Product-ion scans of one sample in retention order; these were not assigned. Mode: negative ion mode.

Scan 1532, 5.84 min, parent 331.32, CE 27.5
peak_mz  abundance
313.31  999
314.26  154
331.27  33

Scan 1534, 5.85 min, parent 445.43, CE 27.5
peak_mz  abundance
191.03  95
295.33  38
313.30  999
314.27  190
331.23  35
415.37  341
416.38  92
427.35  118
428.43  41

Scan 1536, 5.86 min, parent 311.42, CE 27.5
peak_mz  abundance
178.89  39
183.00  661
184.11  63
210.97  33
213.23  41
238.29  33
239.81  32
247.16  59
265.30  61
267.45  36
283.19  44
293.38  999
294.45  304
311.41  536

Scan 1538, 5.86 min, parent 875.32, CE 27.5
peak_mz  abundance
728.85  71
741.64  999
742.70  616
743.64  244

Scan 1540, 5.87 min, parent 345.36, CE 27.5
peak_mz  abundance
313.36  999
314.27  196
331.22  45

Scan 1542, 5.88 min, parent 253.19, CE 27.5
peak_mz  abundance
208.24  17
209.14  17
222.30  12
233.13  9
235.18  248
236.35  44
253.24  999

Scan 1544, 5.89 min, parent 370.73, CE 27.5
peak_mz  abundance
254.36  111
255.05  135
311.26  122
312.27  608
313.22  229
326.29  427
327.25  199
336.34  111
351.33  255
352.22  446
353.26  684
354.27  999
355.12  137
369.19  145

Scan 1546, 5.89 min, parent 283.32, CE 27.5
peak_mz  abundance
97.09  64
135.10  139
174.14  223
187.16  66
189.19  119
199.18  134
239.09  90
253.00  83
254.27  91
255.23  68
264.43  140
265.18  999
266.31  195
283.38  771

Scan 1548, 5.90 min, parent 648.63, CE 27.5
peak_mz  abundance
365.46  572
366.46  262
367.45  282
390.44  999
391.43  270
392.41  335
393.39  198
406.39  287
600.78  479
616.61  779
617.68  440
618.75  205
629.61  272
630.57  238

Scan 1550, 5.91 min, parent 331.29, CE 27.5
peak_mz  abundance
313.25  999
314.28  237
331.25  42

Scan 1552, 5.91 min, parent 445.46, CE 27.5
peak_mz  abundance
191.02  94
295.34  47
313.32  999
314.23  217
331.25  33
415.32  321
416.37  114
427.42  130
428.45  43

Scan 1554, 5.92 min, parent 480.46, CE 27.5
peak_mz  abundance
408.56  100
409.43  999
410.38  33
423.53  100
424.30  654
425.31  131
437.34  36

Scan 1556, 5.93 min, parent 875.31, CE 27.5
peak_mz  abundance
728.63  43
741.66  999
742.72  563
743.80  254

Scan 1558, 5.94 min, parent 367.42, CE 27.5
peak_mz  abundance
255.24  78
292.06  75
293.49  147
310.30  752
311.30  243
325.03  105
325.88  75
335.13  77
339.05  72
349.42  999
350.40  326
351.21  250
352.50  138
353.39  311

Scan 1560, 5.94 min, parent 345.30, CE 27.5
peak_mz  abundance
313.29  999
314.27  181
331.22  45

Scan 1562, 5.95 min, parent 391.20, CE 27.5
peak_mz  abundance
299.19  999
317.19  441

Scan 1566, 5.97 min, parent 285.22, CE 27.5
peak_mz  abundance
109.06  36
122.99  57
149.11  42
159.00  64
161.13  69
173.35  44
174.03  720
175.03  54
189.08  107
201.19  136
265.31  69
267.15  999
268.16  156
283.23  40

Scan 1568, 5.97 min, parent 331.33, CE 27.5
peak_mz  abundance
313.36  999
314.41  208
331.31  44

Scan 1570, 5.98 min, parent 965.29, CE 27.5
peak_mz  abundance
743.24  130
877.20  159
893.35  125
911.25  163
912.33  56
925.20  239
925.89  50
934.77  86
935.46  61
944.32  114
947.20  204
948.02  64
956.17  999
957.08  84

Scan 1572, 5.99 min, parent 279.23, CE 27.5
peak_mz  abundance
259.20  57
261.24  999
262.19  115
279.19  41

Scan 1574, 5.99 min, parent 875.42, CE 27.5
peak_mz  abundance
714.62  32
728.71  123
741.63  999
742.69  580
743.74  252

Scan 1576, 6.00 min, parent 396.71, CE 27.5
peak_mz  abundance
279.26  131
322.04  125
335.17  142
350.74  386
351.56  318
352.73  356
365.28  117
366.31  178
367.28  498
369.13  999
370.35  122
377.53  279
378.41  202
379.19  130

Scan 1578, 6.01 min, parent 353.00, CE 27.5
peak_mz  abundance
235.25  121
279.14  455
293.37  136
295.01  371
309.05  257
310.29  192
320.45  130
324.75  159
325.46  183
335.28  149
336.25  805
337.20  999
338.30  175
347.36  383

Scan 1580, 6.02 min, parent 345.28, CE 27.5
peak_mz  abundance
313.28  999
314.24  179
331.27  42

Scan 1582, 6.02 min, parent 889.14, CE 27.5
peak_mz  abundance
740.64  999
741.63  646
766.83  338
767.63  949
768.56  204
811.33  233
812.55  64
825.54  123
826.59  580
827.73  93
828.59  120
829.71  49
837.68  44
852.79  84

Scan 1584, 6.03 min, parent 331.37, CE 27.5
peak_mz  abundance
313.32  999
314.27  218
331.26  47

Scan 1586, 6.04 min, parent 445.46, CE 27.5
peak_mz  abundance
191.02  99
295.26  47
313.31  999
314.35  242
331.27  39
415.32  340
416.30  132
427.38  136
428.52  45

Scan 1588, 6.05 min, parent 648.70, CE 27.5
peak_mz  abundance
365.42  559
366.40  270
367.45  263
390.49  999
391.43  308
392.36  297
406.39  291
600.60  447
601.73  205
616.50  792
617.65  478
618.68  238
629.65  268
630.55  207

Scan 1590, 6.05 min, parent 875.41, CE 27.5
peak_mz  abundance
714.60  32
728.64  318
741.65  999
742.66  549
743.61  220
754.55  47
813.65  42

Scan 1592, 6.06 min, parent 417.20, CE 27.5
peak_mz  abundance
325.23  437
343.25  999

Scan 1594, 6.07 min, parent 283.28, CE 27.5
peak_mz  abundance
109.02  125
135.22  123
174.18  402
187.20  250
189.27  170
199.20  295
211.11  138
238.10  108
239.17  189
242.83  98
264.51  127
265.31  999
266.34  109
283.39  527

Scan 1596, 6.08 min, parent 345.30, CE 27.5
peak_mz  abundance
313.35  999
314.30  135
331.27  35

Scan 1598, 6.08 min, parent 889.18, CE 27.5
peak_mz  abundance
740.66  999
741.55  578
766.71  323
767.61  968
768.67  237
810.78  59
811.62  141
825.74  230
826.64  524
827.64  104
828.53  91
829.64  46
836.57  40
852.45  47

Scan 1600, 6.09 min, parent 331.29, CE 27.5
peak_mz  abundance
313.28  999
314.27  156
331.23  36

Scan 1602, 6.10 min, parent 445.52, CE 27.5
peak_mz  abundance
191.09  106
295.23  44
313.23  999
314.28  197
331.24  34
415.40  317
416.45  115
427.35  126
428.34  43

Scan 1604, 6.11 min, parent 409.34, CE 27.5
peak_mz  abundance
335.25  999
336.29  222
349.18  45
352.29  51
391.18  218
392.34  55

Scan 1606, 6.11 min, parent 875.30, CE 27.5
peak_mz  abundance
728.73  107
741.68  999
742.66  591
743.63  234
813.64  34

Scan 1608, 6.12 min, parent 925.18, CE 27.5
peak_mz  abundance
487.20  81
494.40  54
663.11  330
664.24  79
837.20  999
838.16  193
863.37  31
903.63  59

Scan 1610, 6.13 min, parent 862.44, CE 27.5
peak_mz  abundance
283.26  62
581.44  110
714.62  999
715.63  143
739.64  106
740.71  280
741.63  426
742.54  62
785.56  77
798.61  67
799.80  177
800.64  484
801.76  59
826.62  73

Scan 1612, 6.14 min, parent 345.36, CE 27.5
peak_mz  abundance
313.28  999
314.28  202
331.28  54

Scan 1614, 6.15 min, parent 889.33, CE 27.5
peak_mz  abundance
740.64  801
741.55  651
766.80  231
767.71  999
768.67  236
810.87  64
811.52  116
812.74  57
814.26  33
825.59  75
826.64  450
827.60  95
828.68  58
852.60  37

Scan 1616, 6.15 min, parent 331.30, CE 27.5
peak_mz  abundance
313.34  999
314.30  136

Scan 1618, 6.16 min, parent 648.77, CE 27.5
peak_mz  abundance
365.38  598
366.38  218
367.48  245
390.40  999
391.48  267
392.48  345
406.39  300
600.66  511
601.65  209
616.66  759
617.65  471
618.57  188
629.64  302
630.62  240

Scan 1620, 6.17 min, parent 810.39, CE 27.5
peak_mz  abundance
367.49  64
476.19  32
648.59  999
708.53  31
731.22  67
749.21  104
750.28  44
789.23  55

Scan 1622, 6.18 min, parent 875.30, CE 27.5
peak_mz  abundance
728.71  41
741.71  999
742.68  599
743.63  235

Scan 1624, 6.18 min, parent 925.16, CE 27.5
peak_mz  abundance
487.20  72
494.13  33
663.24  354
664.20  63
837.24  999
838.15  239
863.72  53
903.44  50
904.20  50

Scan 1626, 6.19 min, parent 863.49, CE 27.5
peak_mz  abundance
540.20  100
708.28  46
714.65  342
715.59  537
716.66  77
740.78  186
741.62  999
742.61  341
785.49  210
786.53  52
799.88  82
800.65  455
801.74  140
823.64  115

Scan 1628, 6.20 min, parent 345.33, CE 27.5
peak_mz  abundance
313.34  999
314.32  216
331.33  60

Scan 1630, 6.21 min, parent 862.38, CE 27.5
peak_mz  abundance
581.52  63
714.04  113
714.74  999
715.68  246
739.50  168
740.53  220
741.63  770
742.57  113
785.43  144
798.48  68
799.64  139
800.74  596
801.77  77
823.36  75

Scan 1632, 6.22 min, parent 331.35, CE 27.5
peak_mz  abundance
313.30  999
314.24  220
331.23  50

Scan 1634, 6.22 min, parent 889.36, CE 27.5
peak_mz  abundance
740.56  652
741.53  636
766.78  168
767.60  999
768.47  274
811.56  196
812.64  44
825.54  101
826.68  588
827.76  44
828.62  71

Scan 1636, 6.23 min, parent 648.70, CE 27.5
peak_mz  abundance
365.37  496
366.42  215
367.39  211
390.39  999
391.46  247
392.47  297
406.52  287
600.77  336
601.85  181
616.55  678
617.66  417
618.72  184
629.64  311
630.56  249

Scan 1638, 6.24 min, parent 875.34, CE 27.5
peak_mz  abundance
728.53  196
741.66  999
742.66  609
743.79  235
813.81  63

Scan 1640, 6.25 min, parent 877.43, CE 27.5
peak_mz  abundance
714.82  36
715.64  45
728.59  999
729.65  487
741.57  118
742.60  61
743.73  138
744.78  44
754.69  109
755.69  97
799.53  31
800.66  36
813.68  57
814.68  51

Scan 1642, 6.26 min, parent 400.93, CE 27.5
peak_mz  abundance
294.99  886
295.98  44
400.82  999

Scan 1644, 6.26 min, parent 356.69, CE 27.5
peak_mz  abundance
294.94  999
310.97  67
311.97  117
312.63  658
334.15  49

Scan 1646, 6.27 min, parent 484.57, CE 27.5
peak_mz  abundance
400.94  136
440.33  75
440.98  999
461.04  37

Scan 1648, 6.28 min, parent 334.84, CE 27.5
peak_mz  abundance
294.91  999

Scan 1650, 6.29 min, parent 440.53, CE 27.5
peak_mz  abundance
335.04  81
377.88  40
378.78  121
400.98  999
401.90  65
418.76  55

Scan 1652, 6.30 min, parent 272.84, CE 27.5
peak_mz  abundance
228.90  999

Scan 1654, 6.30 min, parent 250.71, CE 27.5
peak_mz  abundance
179.02  119
189.01  426
205.40  92
206.20  427
206.87  999
207.94  48
220.08  54
232.09  36
234.08  65
235.04  90
250.35  71

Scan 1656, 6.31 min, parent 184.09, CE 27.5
peak_mz  abundance
69.02  128
88.88  454
91.98  48
93.15  66
97.01  51
109.12  151
121.09  58
126.14  51
138.93  999
140.00  88
140.93  169
150.71  55
165.04  424
168.01  61

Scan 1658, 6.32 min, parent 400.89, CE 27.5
peak_mz  abundance
294.92  798
295.97  37
356.77  47
377.97  54
382.87  33
386.93  34
400.84  999

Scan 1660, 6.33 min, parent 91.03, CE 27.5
peak_mz  abundance
58.89  37
71.04  82
88.99  42
90.96  999

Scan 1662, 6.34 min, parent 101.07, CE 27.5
peak_mz  abundance
56.84  159
100.89  999

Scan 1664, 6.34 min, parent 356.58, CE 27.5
peak_mz  abundance
201.18  58
288.82  110
295.05  583
312.84  690
314.92  68
326.99  83
330.68  76
333.91  266
334.90  281
337.76  195
338.89  999
342.03  48
346.98  330
356.88  101

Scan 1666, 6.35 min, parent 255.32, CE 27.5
peak_mz  abundance
211.24  103
222.87  35
235.75  65
236.92  999
237.98  54
246.86  34
255.53  103

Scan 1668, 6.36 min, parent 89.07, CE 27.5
peak_mz  abundance
87.81  38
88.92  999

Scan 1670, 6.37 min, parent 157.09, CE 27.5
peak_mz  abundance
70.98  6
87.08  8
100.72  12
113.07  76
125.03  6
128.04  8
129.00  8
138.93  102
140.00  7
156.99  999

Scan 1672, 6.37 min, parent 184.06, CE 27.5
peak_mz  abundance
68.92  203
88.90  720
92.96  114
93.85  134
100.86  309
109.10  421
122.89  214
132.90  127
139.04  814
139.97  98
152.89  161
155.07  170
165.05  999
165.96  242

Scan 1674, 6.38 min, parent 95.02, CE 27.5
peak_mz  abundance
94.10  88
94.91  999

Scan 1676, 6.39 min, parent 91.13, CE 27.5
peak_mz  abundance
58.97  64
70.97  84
89.11  30
91.00  999

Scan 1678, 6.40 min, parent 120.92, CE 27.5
peak_mz  abundance
77.11  21
120.87  999

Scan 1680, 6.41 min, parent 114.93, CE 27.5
peak_mz  abundance
70.94  48
86.92  7
96.92  21
114.93  999

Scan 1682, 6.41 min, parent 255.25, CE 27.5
peak_mz  abundance
236.11  60
236.79  999
237.97  44
245.80  34
255.13  167

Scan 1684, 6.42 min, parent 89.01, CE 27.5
peak_mz  abundance
60.05  2
70.95  2
88.86  999

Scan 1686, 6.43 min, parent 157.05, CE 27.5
peak_mz  abundance
71.06  6
86.93  7
99.09  8
108.91  9
111.26  28
113.00  44
113.90  6
116.88  8
130.00  7
139.08  52
148.95  14
157.06  999

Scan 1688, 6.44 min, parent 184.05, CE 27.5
peak_mz  abundance
68.99  92
89.05  363
92.96  83
97.21  116
101.05  106
109.09  232
136.85  73
139.06  599
139.98  95
151.07  79
152.88  100
154.95  176
164.99  999
165.93  173

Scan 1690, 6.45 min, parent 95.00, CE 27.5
peak_mz  abundance
94.81  999

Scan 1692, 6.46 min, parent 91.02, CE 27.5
peak_mz  abundance
58.99  33
70.95  66
88.84  22
90.95  999

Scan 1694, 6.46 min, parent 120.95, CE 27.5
peak_mz  abundance
77.04  34
92.95  7
120.92  999

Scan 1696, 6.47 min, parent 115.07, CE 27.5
peak_mz  abundance
58.91  8
70.98  18
96.78  23
114.93  999

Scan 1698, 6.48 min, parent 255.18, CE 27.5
peak_mz  abundance
235.92  34
236.88  999
237.88  65
255.10  108

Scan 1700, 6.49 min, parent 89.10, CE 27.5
peak_mz  abundance
88.06  110
88.88  999

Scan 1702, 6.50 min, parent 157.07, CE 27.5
peak_mz  abundance
110.95  12
112.13  12
112.98  60
127.95  17
137.88  13
139.07  58
148.97  16
157.04  999

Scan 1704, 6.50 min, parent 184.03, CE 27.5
peak_mz  abundance
69.05  42
88.99  745
96.94  51
100.78  55
108.89  76
112.96  66
123.05  41
124.95  102
139.05  999
140.15  109
141.04  171
164.92  703
165.88  225
167.04  253

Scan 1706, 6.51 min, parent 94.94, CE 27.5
peak_mz  abundance
93.87  50
94.96  999

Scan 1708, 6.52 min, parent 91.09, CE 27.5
peak_mz  abundance
59.01  36
70.91  82
89.01  36
90.91  999

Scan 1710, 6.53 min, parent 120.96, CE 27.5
peak_mz  abundance
77.05  22
93.04  11
120.92  999

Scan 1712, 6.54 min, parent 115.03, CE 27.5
peak_mz  abundance
70.93  13
96.95  12
114.93  999

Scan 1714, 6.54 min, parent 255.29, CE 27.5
peak_mz  abundance
235.78  55
236.84  999
238.04  39
246.88  137
255.50  48

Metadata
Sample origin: Rattus norvegicus
Mass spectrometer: Thermo Q Exactive Orbitrap
Study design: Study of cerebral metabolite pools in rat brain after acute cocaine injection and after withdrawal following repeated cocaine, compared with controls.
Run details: method: negative mode, reversed phase C18-PFP; material: brain tissue; chromatography: Reversed phase; ACE Excel 2 C18-PFP (100 x 2.1mm, 2um)
Study: Cocaine administration and withdrawal
